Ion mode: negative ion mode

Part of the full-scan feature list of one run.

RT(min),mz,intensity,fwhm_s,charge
1.69,1171.994,9.1e0,5,-
1.70,1140.044,3.0e1,7,-
1.70,168.891,3.0e1,13,-
1.70,778.980,1.9e1,5,-
1.70,485.907,1.8e1,5,-
1.70,766.972,1.6e1,4,-
1.70,892.180,1.3e1,5,-
1.70,531.955,1.3e1,7,-
1.70,761.982,1.2e1,3,-
1.70,1142.007,1.2e1,3,-
1.70,1168.970,1.0e1,4,-
1.71,483.913,1.8e1,4,-
1.71,681.019,8.4e0,6,-
1.72,278.075,4.5e1,6,-
1.72,512.001,3.4e1,2,-
1.72,688.019,2.0e1,4,-
1.72,360.148,1.9e1,4,-
1.72,250.847,1.7e1,3,-
1.72,320.953,1.6e1,4,-
1.72,1153.989,1.5e1,3,-
1.72,359.389,1.5e1,6,-
1.72,162.991,1.5e1,9,-
1.73,529.959,2.7e1,7,-
1.73,487.919,1.1e1,4,-
1.73,128.935,8.1e0,4,-
1.73,428.952,4.5e1,6,-
1.73,226.880,1.7e1,5,-
1.73,608.906,1.3e1,3,-
1.74,774.988,4.0e1,3,-
1.74,330.990,2.1e1,6,-
1.74,515.956,1.4e1,3,-
1.75,400.005,1.9e1,3,-
1.75,493.952,1.7e1,6,-
1.75,454.952,1.2e1,6,-
1.76,330.984,1.6e1,6,-
1.76,356.010,1.2e1,5,-
1.78,457.959,1.4e1,4,-
1.78,183.016,1.1e1,6,-
1.79,520.048,1.3e1,3,-
1.80,146.939,5.1e0,5,-
